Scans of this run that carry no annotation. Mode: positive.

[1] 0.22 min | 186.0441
#m/e,RelativeIntensity
68.9824,443
83.0336,56
84.9591,1000
86.9908,206
96.9878,82
99.0301,127
101.0239,54
102.9696,103
105.0025,272
116.9721,69
117.0396,157
123.0136,56
127.0214,84
128.0200,74
135.0442,86
141.0576,59
143.9971,67
145.0333,245
158.0658,56

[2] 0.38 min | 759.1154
#m/e,RelativeIntensity
121.0646,377
138.0901,142
622.0293,1000
623.0297,154
644.0102,53

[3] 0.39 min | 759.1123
#m/e,RelativeIntensity
121.0645,336
138.0917,127
622.0300,1000
623.0295,145

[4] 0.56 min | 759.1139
#m/e,RelativeIntensity
121.0642,334
138.0912,177
622.0289,1000
623.0336,161

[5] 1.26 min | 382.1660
#m/e,RelativeIntensity
138.0206,51
156.0338,59
174.0427,65
184.0280,845
185.0303,63
202.0392,1000
203.0421,47
220.0486,253
283.0956,196

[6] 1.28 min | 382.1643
#m/e,RelativeIntensity
84.9573,61
138.0221,49
156.0326,132
174.0451,59
184.0282,1000
202.0381,815
203.0412,44
220.0486,359
221.0511,47
283.0934,172
301.1087,61

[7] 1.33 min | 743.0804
#m/e,RelativeIntensity
122.0560,169
644.0115,1000
645.0139,251

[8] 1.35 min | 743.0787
#m/e,RelativeIntensity
122.0568,240
644.0093,1000
645.0164,301
646.0186,51

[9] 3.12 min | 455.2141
#m/e,RelativeIntensity
116.0707,173
166.0490,44
195.0763,860
196.0792,147
213.0869,46
223.0703,1000
224.0745,193
232.1454,41
294.1447,105
322.1408,63

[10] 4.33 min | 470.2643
#m/e,RelativeIntensity
110.0692,50
120.0779,49
124.0776,67
130.0637,57
150.0551,70
152.0693,84
156.0750,75
166.0853,173
178.0848,79
281.1248,68
285.1614,50
325.8503,44
327.1667,44
344.1724,258
345.1799,1000
346.1848,254
354.1578,42
411.6827,47
470.2622,411

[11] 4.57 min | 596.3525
#m/e,RelativeIntensity
343.1657,288
344.1716,722
345.1794,794
346.1836,159
468.2482,104
469.2542,86
470.2652,1000
471.2683,242
472.2690,57
593.3312,158
594.3370,84
596.3528,208

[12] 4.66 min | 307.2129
#m/e,RelativeIntensity
120.0815,114
121.0139,85
121.0867,41
137.0071,98
171.0144,79
180.1014,1000
181.1044,132
243.1007,51

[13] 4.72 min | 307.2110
#m/e,RelativeIntensity
84.9594,60
114.9512,110
121.0149,127
121.0889,126
122.9850,80
123.0806,61
131.0837,80
133.0665,58
137.0079,138
153.0025,197
156.9874,94
171.0167,227
180.1019,1000
181.1023,123
219.0725,55
237.0757,65
243.0970,53

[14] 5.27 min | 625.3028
#m/e,RelativeIntensity
393.9717,42
477.9899,60
540.0061,122
558.0182,44
622.0289,1000
623.0319,253

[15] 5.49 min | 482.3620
#m/e,RelativeIntensity
162.1109,33
480.3463,220
482.3628,1000

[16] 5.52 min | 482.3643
#m/e,RelativeIntensity
162.1130,25
480.2791,29
480.3476,534
482.3631,1000

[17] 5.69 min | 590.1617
#m/e,RelativeIntensity
124.0751,58
180.1015,1000
303.1700,529
304.1711,54
343.1669,191
344.1732,86
468.2550,87
531.1478,56
532.1484,72
590.1625,286

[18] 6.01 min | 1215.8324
#m/e,RelativeIntensity
435.2504,95
819.5073,268
820.5105,239
821.5228,1000
822.5274,552
823.5368,512
824.5422,210
825.5286,109

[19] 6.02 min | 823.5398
#m/e,RelativeIntensity
355.2592,56
373.2750,88
374.2771,45
391.2880,41
413.2668,118
414.2751,54
429.2385,474
430.2417,227
431.2374,248
432.2468,45
433.2559,81
435.2490,664
436.2521,164
447.2405,109
449.2539,46
465.2548,270
466.2527,157
467.2638,40
599.8552,60
606.8600,56
608.3744,67
616.8704,46
624.3715,468
624.8704,487
625.3732,220
625.8708,139
626.3622,58
632.3538,107
632.8611,43
803.5048,45
805.5206,276
806.5281,122
819.5051,216
820.5099,202
821.5240,1000
823.5326,419

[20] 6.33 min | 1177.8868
#m/e,RelativeIntensity
339.2688,60
357.2794,1000
358.2826,264
375.2897,192
376.2933,53
785.5934,170
786.5973,93

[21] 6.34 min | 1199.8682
#m/e,RelativeIntensity
415.2827,1000
416.2861,258
417.2891,42
433.2930,127
807.5756,175
808.5793,96

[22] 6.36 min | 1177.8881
#m/e,RelativeIntensity
339.2688,85
357.2796,1000
358.2827,356
359.2858,44
375.2897,228
376.2931,61
785.5939,169
786.5971,93

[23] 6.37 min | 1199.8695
#m/e,RelativeIntensity
413.2667,139
415.2825,1000
416.2859,253
433.2932,129
807.5756,161
808.5789,87

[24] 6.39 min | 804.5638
#m/e,RelativeIntensity
357.2791,95
410.2587,41
413.2667,1000
414.2701,260
415.2811,235
416.2852,41

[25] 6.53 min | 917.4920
#m/e,RelativeIntensity
169.0499,42
293.2108,41
917.4918,1000

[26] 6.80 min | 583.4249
#m/e,RelativeIntensity
293.1790,322
294.1834,44
311.1898,1000
312.1929,166
329.2001,997
330.2037,203
347.2112,646
348.2141,105
583.4246,238

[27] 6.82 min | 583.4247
#m/e,RelativeIntensity
293.1801,391
294.1831,75
309.1750,51
311.1894,969
312.1943,288
329.1988,1000
330.2019,269
347.2090,461
348.2137,163
583.4261,93

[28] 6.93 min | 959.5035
#m/e,RelativeIntensity
959.4996,1000

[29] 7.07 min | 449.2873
#m/e,RelativeIntensity
241.1587,60
321.2114,288
322.2180,84
337.2100,42
339.2210,819
340.2252,211
357.2314,502
358.2347,135
375.2429,166
449.2867,1000

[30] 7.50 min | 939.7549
#m/e,RelativeIntensity
339.2213,148
345.2376,295
357.2321,303
358.2349,58
375.2427,153
639.4877,1000
640.4915,413
641.4937,90

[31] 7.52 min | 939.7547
#m/e,RelativeIntensity
339.2212,213
345.2377,237
357.2316,413
358.2356,84
375.2430,205
639.4877,1000
640.4912,398
641.4922,93

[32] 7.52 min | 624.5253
#m/e,RelativeIntensity
323.2557,598
324.2592,106
325.2350,107
477.9907,47
540.0061,137
558.0189,42
622.0289,1000

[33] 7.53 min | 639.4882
#m/e,RelativeIntensity
321.2098,247
322.2134,73
339.2214,1000
340.2245,188
357.2332,982
358.2332,218
375.2434,436
376.2485,86
639.4858,168

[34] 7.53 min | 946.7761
#m/e,RelativeIntensity
339.2238,71
343.2204,53
345.2388,1000
346.2422,115
357.2303,109
358.2372,60
375.2399,73
639.4882,47
640.4994,63
641.4771,169
642.4656,78
643.4891,67

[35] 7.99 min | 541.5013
#m/e,RelativeIntensity
111.0432,56
117.0351,126
117.0733,58
249.1087,53
255.1240,61
289.2183,148
317.1743,77
335.1895,175
523.4879,149
524.4913,67
541.4991,1000

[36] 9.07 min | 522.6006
#m/e,RelativeIntensity
149.1326,54
270.3127,61
323.1404,68
519.2650,71
522.5983,1000

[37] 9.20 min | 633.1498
#m/e,RelativeIntensity
151.0512,24
181.0830,23
184.8914,27
197.0786,36
224.0694,28
225.0657,47
285.0157,29
287.0058,37
297.1397,26
299.0583,24
300.0633,27
301.0590,27
311.2905,42
355.0684,54
356.0694,47
357.0732,118
358.0642,40
359.0683,23
419.3078,24
633.1501,1000

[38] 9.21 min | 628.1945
#m/e,RelativeIntensity
73.0466,151
123.0434,64
149.0434,100
167.0516,122
171.0136,122
207.0296,112
223.0621,593
224.0649,156
225.0419,139
266.9984,186
281.0519,226
282.0524,102
285.0104,374
286.0129,92
287.0037,124
298.0822,85
299.0619,534
300.0559,56
301.0578,89
325.1649,59
341.0163,154
342.0228,57
355.0684,1000
356.0721,452
357.0686,226
359.0267,317
360.0300,102
371.1020,180
372.1002,83
373.1018,56
391.3057,55
429.0869,156
431.0807,78
625.0453,98
625.3924,90
626.4001,65

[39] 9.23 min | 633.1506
#m/e,RelativeIntensity
123.0403,37
181.0822,28
211.0953,34
223.0665,37
224.0586,30
237.1452,32
266.9968,58
268.9965,43
281.0474,33
285.0110,57
287.0080,39
299.0629,35
300.0615,58
301.0591,29
311.2963,30
329.1543,27
355.0659,74
357.0661,145
360.0349,28
374.1039,30
633.1475,1000

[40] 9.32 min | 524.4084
#m/e,RelativeIntensity
181.0822,42
209.0776,77
298.3532,52
323.1495,42
351.1719,43
522.5991,1000

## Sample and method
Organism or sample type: Acinonyx jubatus
Instrument: maXis
Material: feces
Time: DAY 3
Health: healthy
Method: C18 positive ESI maXis
Treatment: diet change to new meat diet
Title: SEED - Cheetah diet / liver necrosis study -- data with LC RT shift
